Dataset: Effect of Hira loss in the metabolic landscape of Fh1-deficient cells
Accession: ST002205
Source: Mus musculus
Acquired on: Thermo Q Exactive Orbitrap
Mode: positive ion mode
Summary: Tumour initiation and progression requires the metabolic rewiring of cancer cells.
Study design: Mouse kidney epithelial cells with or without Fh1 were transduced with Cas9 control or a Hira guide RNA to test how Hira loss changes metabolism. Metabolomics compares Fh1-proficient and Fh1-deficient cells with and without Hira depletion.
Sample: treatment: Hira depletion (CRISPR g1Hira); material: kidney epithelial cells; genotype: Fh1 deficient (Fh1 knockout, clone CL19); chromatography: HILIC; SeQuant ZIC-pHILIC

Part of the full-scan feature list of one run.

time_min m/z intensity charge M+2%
8.37 142.086 5.9e5 - -
8.37 188.103 4.3e5 - -
8.37 176.092 3.2e5 - -
8.37 349.117 2.5e5 - -
8.37 92.071 2.3e5 - -
8.37 196.097 2.1e5 - -
8.39 229.118 2.4e6 - -
8.39 134.081 5.1e5 - -
8.39 234.108 3.7e5 - -
8.39 786.162 2.9e5 - -
8.39 427.154 2.8e5 - -
8.39 281.149 2.3e5 - -
8.39 612.181 2.3e5 - -
8.41 162.112 1.1e6 - -
8.41 116.070 9.7e5 - -
8.41 111.055 5.1e5 - -
8.41 232.117 4.0e5 - -
8.41 178.122 3.3e5 - -
8.41 235.154 3.2e5 - -
8.41 86.096 2.8e5 - -
8.41 151.086 2.6e5 - -
8.41 140.070 2.1e5 - -
8.41 154.086 2.1e5 - -
8.43 88.076 1.9e6 - -
8.43 578.273 6.5e5 - -
8.43 302.070 4.1e5 - -
8.43 109.076 3.9e5 - -
8.43 127.086 3.1e5 - -
8.43 237.075 2.6e5 - -
8.45 405.198 1.3e6 - -
8.45 445.665 4.1e5 - -
8.45 258.152 3.8e5 - -
8.45 307.026 3.2e5 - -
8.45 234.065 3.2e5 - -
8.45 212.058 2.6e5 - -
8.45 122.081 2.4e5 - -
8.45 551.707 2.2e5 - -
8.45 448.163 2.2e5 - -
8.47 461.138 7.3e5 - -
8.47 518.113 5.2e5 - -
8.47 246.133 4.1e5 - -
8.47 158.154 3.9e5 - -
8.47 174.992 3.2e5 - -
8.49 105.074 7.9e5 - -
8.49 148.097 7.8e5 - -
8.49 180.086 6.8e5 - -
8.49 657.253 6.2e5 - -
8.49 96.064 4.1e5 - -
8.49 658.248 3.8e5 - -
8.49 198.112 3.4e5 - -
8.49 128.082 3.4e5 - -
8.49 276.106 3.4e5 - -
8.49 173.092 2.9e5 - -
8.49 136.062 2.5e5 - -
8.49 330.154 2.4e5 - -
8.49 256.092 2.3e5 - -
8.49 126.091 2.2e5 - -
8.51 193.095 6.9e5 - -
8.51 186.221 5.5e5 - -
8.51 217.107 3.3e5 - -
8.51 414.139 3.1e5 - -
8.51 331.201 2.8e5 - -
8.53 98.983 5.9e5 - -
8.53 344.090 4.8e5 - -
8.53 596.215 3.6e5 - -
8.53 100.076 3.2e5 - -
8.53 259.092 2.4e5 - -
8.55 216.066 7.9e5 - -
8.55 146.081 6.4e5 - -
8.55 385.128 3.9e5 - -
8.55 344.227 3.4e5 - -
8.55 388.253 2.8e5 - -
8.55 685.201 2.6e5 - -
8.55 191.110 2.3e5 - -
8.57 212.111 8.4e5 - -
8.57 157.170 8.1e5 - -
8.57 438.178 4.2e5 - -
8.57 168.113 3.4e5 - -
8.57 213.112 3.2e5 - -
8.57 410.183 3.0e5 - -
8.57 406.131 2.5e5 - -
8.57 216.094 2.5e5 - -
8.58 406.202 8.3e5 - -
8.58 339.620 7.4e5 - -
8.58 212.075 5.7e5 - -
8.58 252.048 5.7e5 - -
8.58 422.125 3.9e5 - -
8.58 100.112 3.5e5 - -
8.60 160.097 1.0e6 - -
8.60 142.097 2.7e5 - -
8.62 275.103 2.2e6 - -
8.62 602.188 2.1e6 1 -
8.62 391.101 1.3e6 - -
8.62 203.052 6.1e5 - -
8.62 236.081 5.7e5 - -
8.62 212.014 3.5e5 - -
8.62 244.078 3.5e5 - -
8.64 212.108 1.4e6 - -
8.64 120.062 1.4e6 - -
8.64 120.071 6.5e5 - -
8.64 168.076 5.1e5 - -
8.64 336.146 4.1e5 - -
8.64 227.139 3.9e5 - -
8.64 120.058 3.3e5 - -
8.64 212.060 2.1e5 - -
8.66 104.107 1.4e6 - -
8.66 502.275 1.2e6 1 -
8.66 380.173 6.8e5 - -
8.66 396.168 5.5e5 - -
8.66 505.220 5.5e5 - -
8.66 133.061 4.8e5 - -
8.66 251.054 4.6e5 - -
8.68 308.114 1.8e6 - -
8.68 385.153 1.0e6 - -
8.68 121.062 9.6e5 - -
8.68 84.044 9.4e5 - -
8.68 439.210 5.9e5 - -
8.68 394.188 5.1e5 - -
8.68 280.121 4.6e5 - -
8.68 297.159 4.2e5 - -
8.68 615.260 4.1e5 - -
8.68 307.117 4.1e5 - -
8.68 336.180 4.1e5 - -
8.68 390.104 4.0e5 - -
8.68 282.096 3.8e5 - -
8.68 468.171 3.7e5 - -
8.70 161.092 2.3e6 - -
8.70 447.160 1.6e6 - -
8.70 276.191 1.2e6 - -
8.70 488.177 8.8e5 - -
8.70 236.081 7.5e5 - -
8.70 422.183 7.1e5 - -
8.70 446.065 6.6e5 - -
8.70 601.192 6.2e5 - -
8.70 448.062 6.2e5 - -
8.70 421.199 3.4e5 - -
8.72 259.107 2.0e6 - -
8.72 88.076 1.4e6 - -
8.72 128.070 4.8e5 - -
8.72 126.102 4.3e5 - -
8.72 205.143 4.0e5 - -
8.72 487.278 3.9e5 - -
8.72 384.157 2.3e5 - -
8.74 506.205 5.5e5 - -
8.74 447.690 3.9e5 - -
8.76 468.140 7.5e5 - -
8.76 166.086 4.5e5 - -
8.76 156.138 3.3e5 - -
8.76 135.101 2.3e5 - -
8.78 296.065 1.4e6 - -
8.78 503.189 3.3e5 - -
8.80 270.147 1.4e6 - -
8.80 402.143 9.5e5 - -
8.80 702.266 7.0e5 - -
8.80 362.628 3.9e5 - -
8.80 235.075 2.4e5 - -
8.82 537.194 5.8e5 - -
8.82 236.149 4.1e5 - -
8.82 221.018 4.0e5 - -
8.82 246.134 3.7e5 - -
8.83 570.179 5.3e5 - -
8.83 400.143 5.1e5 - -
8.83 298.096 3.6e5 - -
8.85 386.145 8.3e5 - -
8.87 258.079 4.8e5 - -
8.87 173.092 3.2e5 - -
8.87 276.196 3.0e5 - -
8.87 158.154 2.8e5 - -
8.89 100.112 4.7e5 - -
8.89 353.206 3.7e5 - -
8.91 260.171 7.6e5 - -
8.91 292.155 3.0e5 - -
8.93 86.060 1.3e6 - -
8.93 365.206 5.6e5 - -
8.93 258.218 3.8e5 - -
8.95 247.140 1.6e6 - -
8.95 349.117 1.3e6 - -
8.95 148.004 8.4e5 - -
8.95 231.133 8.0e5 - -
8.95 258.136 7.8e5 - -
8.95 146.081 7.2e5 - -
8.95 108.011 6.4e5 - -
8.95 245.079 6.0e5 - -
8.95 191.102 4.5e5 - -
8.95 196.064 4.1e5 - -
8.95 212.117 3.6e5 - -
8.97 127.019 4.2e5 - -
8.97 448.163 2.4e5 - -
8.99 102.055 2.0e6 - -
8.99 127.021 1.2e6 - -
8.99 253.033 9.3e5 - -
8.99 86.095 8.6e5 - -
8.99 626.079 5.2e5 - -
8.99 337.109 5.2e5 - -
8.99 114.055 4.9e5 - -
9.01 376.050 1.9e6 - -
9.01 501.065 1.1e6 - -
9.03 108.011 1.0e6 - -
9.03 258.153 6.4e5 - -
9.03 132.058 4.8e5 - -
